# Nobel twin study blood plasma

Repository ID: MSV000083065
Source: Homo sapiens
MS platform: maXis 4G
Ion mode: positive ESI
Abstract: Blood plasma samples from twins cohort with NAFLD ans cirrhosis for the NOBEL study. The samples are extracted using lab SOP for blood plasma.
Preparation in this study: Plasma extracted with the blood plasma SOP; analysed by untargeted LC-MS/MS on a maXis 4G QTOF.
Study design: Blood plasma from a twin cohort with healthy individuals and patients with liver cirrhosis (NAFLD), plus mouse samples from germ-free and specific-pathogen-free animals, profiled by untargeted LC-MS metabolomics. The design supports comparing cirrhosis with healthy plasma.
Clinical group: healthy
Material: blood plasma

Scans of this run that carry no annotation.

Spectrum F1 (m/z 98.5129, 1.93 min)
ABUNDANT (>20%)	79.020 87.005 88.023 96.009
LESS ABUNDANT (5-20%)	77.998 79.080 79.947 89.008 94.011

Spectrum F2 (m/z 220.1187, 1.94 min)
ABUNDANT (>20%)	202.107 220.121
LESS ABUNDANT (5-20%)	90.057 111.082 116.971 124.077 141.089 141.958 153.955 157.931 158.012 159.967 163.043 177.979 185.111 193.007 194.974 209.067

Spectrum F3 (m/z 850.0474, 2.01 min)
ABUNDANT (>20%)	808.001
LESS ABUNDANT (5-20%)	245.937 247.939 655.986 675.982 809.003 850.047
LOW ABUNDANCE (<5%)	234.965 246.923 263.907 279.076 320.917 339.944 364.994 433.088 441.993 491.167 693.996

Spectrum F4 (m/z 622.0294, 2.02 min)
ABUNDANT (>20%)	622.031
LESS ABUNDANT (5-20%)	540.006
LOW ABUNDANCE (<5%)	185.947 188.074 205.096 245.943 247.933 248.914 290.926 291.934 292.919 309.951 311.944 331.950 353.963 393.976 475.993 558.016

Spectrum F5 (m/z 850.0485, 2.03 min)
ABUNDANT (>20%)	808.003
LESS ABUNDANT (5-20%)	236.960 319.936 675.978 809.008 810.010 850.053
LOW ABUNDANCE (<5%)	227.926 243.944 254.973 272.001 299.930 431.953 469.117 636.971 696.006 807.872 808.563

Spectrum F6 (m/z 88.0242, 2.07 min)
ABUNDANT (>20%)	78.002 80.013

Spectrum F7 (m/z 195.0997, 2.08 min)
ABUNDANT (>20%)	87.028 109.928 116.051 123.041 124.994 125.966 133.100 135.046 138.070 151.024 152.968 153.033 163.024 166.086 170.958 182.128 185.028 193.003

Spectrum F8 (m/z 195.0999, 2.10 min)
ABUNDANT (>20%)	195.097
LESS ABUNDANT (5-20%)	97.011 109.955 116.104 116.998 117.056 121.075 123.118 131.952 131.976 133.085 135.047 136.044 139.079 149.071 152.974 159.011 161.052

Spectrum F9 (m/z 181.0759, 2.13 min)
ABUNDANT (>20%)	124.053 181.074
LESS ABUNDANT (5-20%)	97.969 105.032 113.965 125.054 131.972 135.045 135.115 139.963 141.957 145.078 159.969
LOW ABUNDANCE (<5%)	86.936 140.949 142.032 156.999 178.988

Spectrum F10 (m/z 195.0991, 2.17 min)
ABUNDANT (>20%)	135.044 195.096
LESS ABUNDANT (5-20%)	81.071 84.961 110.073 111.111 114.967 134.976 136.994 138.061 140.001 148.039 148.979 168.979 170.944 179.105
LOW ABUNDANCE (<5%)	190.967

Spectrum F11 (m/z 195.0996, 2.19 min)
ABUNDANT (>20%)	135.046 195.099
LESS ABUNDANT (5-20%)	94.940 102.970 113.966 125.153 138.068 152.973 170.966 180.065 184.995

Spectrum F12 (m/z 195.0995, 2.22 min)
ABUNDANT (>20%)	135.047 195.099
LESS ABUNDANT (5-20%)	107.049 109.959 136.993 138.067 139.074 141.972 143.966 152.976 153.089 155.069 161.127 172.957 176.038 181.135 184.956 185.942

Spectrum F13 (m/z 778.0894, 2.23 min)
ABUNDANT (>20%)	237.947 693.997 737.031
LESS ABUNDANT (5-20%)	153.988 203.914 234.966 245.986 322.814 357.935 367.051 429.811 442.775 477.006 495.276 543.933 694.996 699.069 736.058

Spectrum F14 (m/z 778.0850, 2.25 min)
ABUNDANT (>20%)	693.990 736.043
LESS ABUNDANT (5-20%)	206.089 219.944 238.850 243.937 244.000 297.946 302.989 329.064 409.944 535.020 544.911 561.980 636.934 681.835 694.982 737.028

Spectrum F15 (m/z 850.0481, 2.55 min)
ABUNDANT (>20%)	807.999
LESS ABUNDANT (5-20%)	299.928 675.973 809.004 850.049
LOW ABUNDANCE (<5%)	227.927 245.940 246.929 337.939 342.913 364.000 464.845 523.954 578.895 655.973 672.043 693.026 810.002

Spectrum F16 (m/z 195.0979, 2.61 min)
ABUNDANT (>20%)	135.047 195.095
LESS ABUNDANT (5-20%)	79.056 82.981 90.950 92.970 105.071 131.975 133.087 134.960 137.097 138.070 139.982 150.912 154.969 168.959 184.043 193.095

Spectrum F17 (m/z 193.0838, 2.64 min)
ABUNDANT (>20%)	135.047 193.083
LESS ABUNDANT (5-20%)	77.006 78.968 85.010 113.061 116.960 126.998 138.070 149.956 150.019 152.070 157.089 177.091 191.173

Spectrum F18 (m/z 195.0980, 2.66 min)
ABUNDANT (>20%)	107.050 119.096 135.046 136.993 138.064 146.965 153.003 153.131 159.021 177.076 181.037 193.042
LESS ABUNDANT (5-20%)	170.973

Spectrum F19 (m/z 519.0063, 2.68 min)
ABUNDANT (>20%)	131.098 153.998 375.924 498.492 507.495 507.985
LESS ABUNDANT (5-20%)	163.008 193.096 267.081 360.785 370.995 401.469 410.036 439.060 480.032 499.026 502.518 517.029

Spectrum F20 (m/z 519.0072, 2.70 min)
ABUNDANT (>20%)	395.484 507.499 509.994
LESS ABUNDANT (5-20%)	83.019 193.039 228.046 230.925 231.968 247.925 253.999 257.112 276.928 323.000 382.964 391.016 451.491 484.263 507.915

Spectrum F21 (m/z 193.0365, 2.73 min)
ABUNDANT (>20%)	113.062 135.046 150.015 193.039
LESS ABUNDANT (5-20%)	80.948 85.010 98.982 109.000 109.067 109.961 113.040 123.036 127.023 134.998 135.942 149.121 161.107 166.943

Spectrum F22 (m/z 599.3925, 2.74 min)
ABUNDANT (>20%)	159.067 184.171 216.124 599.394
LESS ABUNDANT (5-20%)	169.100 176.093 226.050 227.139 264.989 298.205 319.914 385.280 387.976 393.162 457.199 470.522 519.505 567.920

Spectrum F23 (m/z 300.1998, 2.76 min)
ABUNDANT (>20%)	85.066 123.118 145.052 149.096 193.139 202.111 216.127 227.025 230.140 243.035 245.148 250.153 300.201
LESS ABUNDANT (5-20%)	127.076 143.083 187.064 215.061 258.959

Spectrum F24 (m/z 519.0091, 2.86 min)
ABUNDANT (>20%)	95.012 247.932 507.499
LESS ABUNDANT (5-20%)	140.075 163.024 216.908 222.899 225.068 230.954 247.143 285.935 296.909 312.963 316.876 331.219 342.914 371.247 424.057

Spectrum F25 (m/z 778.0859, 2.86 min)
ABUNDANT (>20%)	693.991 736.042
LESS ABUNDANT (5-20%)	80.948 135.008 148.900 151.046 153.986 181.054 191.067 206.892 210.934 225.929 304.956 384.861 413.227 453.004 655.076 694.992

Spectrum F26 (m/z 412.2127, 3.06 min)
ABUNDANT (>20%)	184.071 230.061 412.213
LESS ABUNDANT (5-20%)	104.108 125.000 181.863 185.068 191.023 211.060 227.041 247.089 257.077 321.019 322.950 340.042 352.793 364.990 371.083

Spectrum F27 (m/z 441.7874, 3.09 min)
ABUNDANT (>20%)	281.103 306.175 334.732 441.791
LESS ABUNDANT (5-20%)	100.989 105.036 135.989 147.123 188.056 202.106 206.972 215.053 216.126 242.145 270.820 340.847 378.928 439.192

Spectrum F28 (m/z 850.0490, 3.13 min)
ABUNDANT (>20%)	808.003 809.010
LESS ABUNDANT (5-20%)	154.999 164.963 212.921 245.934 247.936 248.912 319.934 320.928 339.937 675.978 850.049
LOW ABUNDANCE (<5%)	236.963 318.929 460.993 695.987 807.657

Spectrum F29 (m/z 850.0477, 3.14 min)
ABUNDANT (>20%)	808.003
LESS ABUNDANT (5-20%)	155.985 246.921 247.934 319.935 563.978 675.982 809.009 850.049
LOW ABUNDANCE (<5%)	253.922 332.972 338.920 351.984 431.940 434.435 543.957 656.976 807.911

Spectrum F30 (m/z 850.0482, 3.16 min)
ABUNDANT (>20%)	808.000
LESS ABUNDANT (5-20%)	675.988 809.001 850.051
LOW ABUNDANCE (<5%)	175.993 212.917 236.958 246.922 248.916 266.932 338.951 543.960 563.985 633.578 655.972 695.025 809.999 811.029

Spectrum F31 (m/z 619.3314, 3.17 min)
ABUNDANT (>20%)	147.117 212.915 227.927 267.939 289.945 329.957 351.960 353.965 415.970 457.976 477.995 540.007 619.335
LESS ABUNDANT (5-20%)	206.975 245.935 247.933 290.928 393.969

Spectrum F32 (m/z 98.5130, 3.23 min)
ABUNDANT (>20%)	87.005 96.010
LESS ABUNDANT (5-20%)	82.997 86.017 88.024 90.004 90.949 92.001 95.009 97.010

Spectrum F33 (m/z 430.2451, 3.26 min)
ABUNDANT (>20%)	216.124 430.241
LESS ABUNDANT (5-20%)	83.020 84.083 123.115 125.150 184.934 206.995 218.047 235.073 267.919 277.978 294.896 316.053 316.932 322.982 369.995 381.968

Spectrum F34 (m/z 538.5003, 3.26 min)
ABUNDANT (>20%)	371.127 498.493 507.494
LESS ABUNDANT (5-20%)	151.041 211.063 216.971 226.995 297.172 324.131 356.987 365.016 377.450 420.865 433.938 479.388 499.012 501.941 519.501

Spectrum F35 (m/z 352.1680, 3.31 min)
ABUNDANT (>20%)	120.080 121.085 188.073 205.101 352.171
LESS ABUNDANT (5-20%)	96.076 108.844 140.959 146.059 179.977 191.977 205.054 212.995 229.074 233.126 245.909 250.942 274.140

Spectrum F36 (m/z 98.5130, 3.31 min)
ABUNDANT (>20%)	81.073 87.005 96.009
LESS ABUNDANT (5-20%)	80.970 88.031 94.029

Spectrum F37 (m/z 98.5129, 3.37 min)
ABUNDANT (>20%)	78.000 81.959 85.024 85.880 87.005 88.026 95.984 96.010
LESS ABUNDANT (5-20%)	83.087 88.004 89.001

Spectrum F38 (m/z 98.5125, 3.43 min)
ABUNDANT (>20%)	77.999 87.004 96.010
LESS ABUNDANT (5-20%)	81.999 94.025 97.006

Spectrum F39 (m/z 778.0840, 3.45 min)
ABUNDANT (>20%)	182.973 248.919 343.965 362.114 470.931 598.898 611.962 619.956 694.004 736.028 778.086
LESS ABUNDANT (5-20%)	287.030 297.934 500.681 504.178 517.960 613.001 738.815

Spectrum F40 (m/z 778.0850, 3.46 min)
ABUNDANT (>20%)	357.005 693.991 736.041 778.078
LESS ABUNDANT (5-20%)	183.954 201.046 273.806 297.195 305.012 365.132 429.951 445.172 527.168 542.885 561.973 581.965 737.051 743.466

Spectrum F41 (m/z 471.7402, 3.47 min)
ABUNDANT (>20%)	86.097 110.071 132.102 259.073 296.162 324.142
LESS ABUNDANT (5-20%)	161.905 180.080 228.929 284.946 297.144 314.021 346.937 363.039 380.944 383.688 402.179 454.239

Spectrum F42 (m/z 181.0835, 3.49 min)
ABUNDANT (>20%)	139.982 141.937 159.970 181.084
LESS ABUNDANT (5-20%)	84.961 88.927 90.948 109.108 115.976 123.085 135.008 141.023 144.923 164.073 165.119 167.083 171.113 178.115

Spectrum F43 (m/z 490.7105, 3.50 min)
ABUNDANT (>20%)	434.178 490.715
LESS ABUNDANT (5-20%)	93.045 110.073 215.030 242.033 252.071 263.971 267.056 296.145 301.160 318.112 332.793 335.041 410.158 431.043 438.047 481.708

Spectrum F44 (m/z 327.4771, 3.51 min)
ABUNDANT (>20%)	83.084 86.097 110.074 111.073 118.033 123.116 126.058 145.127 169.076 200.997 202.111 227.071 238.123 241.057 247.086 274.920 289.142 302.140

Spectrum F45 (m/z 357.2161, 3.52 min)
ABUNDANT (>20%)	123.118 143.095 145.050 159.066 202.108 216.123 250.156 251.167 263.162 357.219
LESS ABUNDANT (5-20%)	84.082 99.046 113.939 178.078 217.112 224.203 228.121 350.232

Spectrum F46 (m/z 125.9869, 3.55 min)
ABUNDANT (>20%)	81.072 84.960
LESS ABUNDANT (5-20%)	84.016 92.017 99.006 102.971 121.986

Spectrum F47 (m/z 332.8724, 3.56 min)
ABUNDANT (>20%)	123.113 143.094 159.066 173.084 190.123 202.110 203.105 216.124 250.158 265.164 283.090
LESS ABUNDANT (5-20%)	81.072 156.101 186.996 261.829 291.196 299.145 331.226

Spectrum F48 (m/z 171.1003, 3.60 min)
ABUNDANT (>20%)	171.099
LESS ABUNDANT (5-20%)	84.960 100.979 102.972 109.105 116.972 119.006 124.046 125.149 128.985 131.935 137.965 143.104 144.000 146.060 149.946 150.018 162.009

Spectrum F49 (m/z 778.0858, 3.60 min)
ABUNDANT (>20%)	693.996 694.983
LESS ABUNDANT (5-20%)	169.982 204.962 228.935 248.922 273.126 310.935 357.940 407.951 449.955 471.061 620.487 665.606 694.049 736.045 737.054 778.080

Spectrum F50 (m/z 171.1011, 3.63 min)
ABUNDANT (>20%)	155.106 171.099
LESS ABUNDANT (5-20%)	84.960 85.064 88.008 100.988 111.077 127.114 131.930 132.981 148.039 149.939 153.090 157.021 167.954 168.055
LOW ABUNDANCE (<5%)	116.985

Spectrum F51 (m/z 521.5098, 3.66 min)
ABUNDANT (>20%)	183.956 202.108 247.930 308.044 437.787 451.948 498.494 499.004 507.500 508.003 508.501
LESS ABUNDANT (5-20%)	187.028 281.138 303.128 308.891 309.947 319.940 442.971

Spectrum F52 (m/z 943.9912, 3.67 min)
ABUNDANT (>20%)	80.948 943.992
LESS ABUNDANT (5-20%)	171.097 237.143 252.013 267.027 279.778 360.383 385.896 386.477 433.006 546.995 625.830 669.091 674.196 710.052 768.641 910.626

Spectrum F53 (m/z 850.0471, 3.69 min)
ABUNDANT (>20%)	808.001
LESS ABUNDANT (5-20%)	227.927 236.961 245.937 246.925 299.928 675.992 809.008 850.042
LOW ABUNDANCE (<5%)	167.937 248.916 257.946 431.941 471.969 561.981 635.963 807.886 809.999

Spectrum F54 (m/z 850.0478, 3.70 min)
ABUNDANT (>20%)	807.999
LESS ABUNDANT (5-20%)	227.927 245.937 248.916 675.985 808.997 850.046
LOW ABUNDANCE (<5%)	139.018 184.097 212.913 228.904 235.984 299.926 324.819 441.994 454.963 471.425 693.999

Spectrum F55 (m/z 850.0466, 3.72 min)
ABUNDANT (>20%)	808.003 809.007
LESS ABUNDANT (5-20%)	175.990 227.931 248.920 299.929 319.930 411.947 563.968 675.979 810.004 850.049
LOW ABUNDANCE (<5%)	317.937 354.852 368.698 635.915 695.027 807.873

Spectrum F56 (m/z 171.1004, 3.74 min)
ABUNDANT (>20%)	171.101
LESS ABUNDANT (5-20%)	84.963 93.071 95.087 98.989 100.041 102.951 111.081 124.994 125.057 125.098 134.023 137.022 146.044 148.068 149.011 152.960 157.069

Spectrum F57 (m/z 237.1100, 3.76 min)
ABUNDANT (>20%)	85.068 123.045 162.982 237.110
LESS ABUNDANT (5-20%)	95.085 102.066 107.967 132.965 148.989 149.009 149.059 173.017 177.010 191.024 195.770 200.973 220.075 228.926

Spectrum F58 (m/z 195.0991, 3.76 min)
ABUNDANT (>20%)	135.045 177.029
LESS ABUNDANT (5-20%)	84.947 93.067 99.001 99.082 109.931 110.073 116.997 123.041 125.962 134.967 143.055 168.981 172.980 173.096 179.037 189.002

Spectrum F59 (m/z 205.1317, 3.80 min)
ABUNDANT (>20%)	178.123 205.134
LESS ABUNDANT (5-20%)	85.970 116.123 127.094 135.078 137.041 144.984 147.050 153.040 161.100 163.942 180.027 181.005 182.028 186.959 187.835 188.074

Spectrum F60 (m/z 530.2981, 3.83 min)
ABUNDANT (>20%)	155.082 229.157 302.153 456.286 507.494 519.504 530.294
LESS ABUNDANT (5-20%)	120.081 187.036 244.965 302.099 303.150 324.913 341.102 341.143 477.040 499.501 519.015

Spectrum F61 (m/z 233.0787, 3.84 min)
ABUNDANT (>20%)	84.959 233.081
LESS ABUNDANT (5-20%)	97.102 129.021 131.000 131.931 133.985 144.000 145.014 157.085 162.835 166.950 168.086 168.954 193.003 211.011 215.134 223.045

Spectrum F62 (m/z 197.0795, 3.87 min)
ABUNDANT (>20%)	197.079
LESS ABUNDANT (5-20%)	83.022 106.077 108.986 113.962 125.961 135.121 137.101 139.032 169.988 172.950 173.004 178.068 193.084 195.087
LOW ABUNDANCE (<5%)	153.092 154.992 158.008

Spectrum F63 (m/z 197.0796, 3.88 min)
ABUNDANT (>20%)	197.078
LESS ABUNDANT (5-20%)	88.956 93.071 117.002 165.091 171.037 174.870 178.992
LOW ABUNDANCE (<5%)	85.031 123.118 124.957 139.075 171.069 179.114

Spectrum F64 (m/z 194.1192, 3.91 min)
ABUNDANT (>20%)	79.054 95.088 117.069 131.978 134.939 134.967 135.043 136.046 151.030 159.025 160.060 170.986 184.964
LESS ABUNDANT (5-20%)	107.958 138.073 146.017 170.944 172.974

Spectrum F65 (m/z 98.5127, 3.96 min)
ABUNDANT (>20%)	78.000 87.005 96.009

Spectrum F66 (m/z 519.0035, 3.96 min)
ABUNDANT (>20%)	453.957 498.496 507.503 516.228
LESS ABUNDANT (5-20%)	181.085 202.109 231.051 233.069 236.949 276.056 339.987 345.043 381.262 463.043 470.790 489.506 498.992 503.126

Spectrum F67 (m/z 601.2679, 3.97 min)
ABUNDANT (>20%)	227.120 255.114 285.125 301.118 301.158 411.159 601.263
LESS ABUNDANT (5-20%)	136.076 212.093 240.092 243.108 283.105 300.147 302.126 351.137 401.418 422.101 496.951

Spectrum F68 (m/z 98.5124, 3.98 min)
ABUNDANT (>20%)	87.005 96.012
LESS ABUNDANT (5-20%)	76.018 80.974 88.005 96.038 96.127
LOW ABUNDANCE (<5%)	95.995

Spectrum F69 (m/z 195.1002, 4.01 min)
ABUNDANT (>20%)	103.043 117.033 121.029 127.035 131.038 131.979 134.966 135.044 137.005 140.948 149.012 155.055 167.110 175.051 176.979 191.046
LESS ABUNDANT (5-20%)	94.044 124.995

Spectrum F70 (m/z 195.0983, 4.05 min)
ABUNDANT (>20%)	89.059 98.988 111.954 113.965 114.982 133.090 135.044 136.045 137.098 138.070 152.990 154.121 168.106 170.980 175.018 177.031 179.032 185.056

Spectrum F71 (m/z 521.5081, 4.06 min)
ABUNDANT (>20%)	227.926 253.118 331.954 450.730 451.496 479.026 495.120 498.500 507.498 508.002
LESS ABUNDANT (5-20%)	214.131 225.045 246.887 285.174 291.030 425.206 480.921 499.013

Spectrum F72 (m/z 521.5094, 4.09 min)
ABUNDANT (>20%)	151.015 498.490 499.005 507.497
LESS ABUNDANT (5-20%)	83.976 112.091 120.082 207.071 236.957 239.074 279.055 300.926 321.933 325.070 372.010 427.226 448.070 488.930

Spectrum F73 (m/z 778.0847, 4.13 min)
ABUNDANT (>20%)	693.991
LESS ABUNDANT (5-20%)	83.021 227.070 233.975 258.987 265.020 281.241 290.920 304.945 401.100 437.814 438.833 527.834 561.965 580.988 643.214 694.992 736.034

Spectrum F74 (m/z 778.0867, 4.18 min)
ABUNDANT (>20%)	693.988 736.056 778.089
LESS ABUNDANT (5-20%)	202.967 225.930 227.966 317.939 364.984 372.318 373.814 429.011 629.091 630.908 656.032 670.813 687.070 737.021 757.038
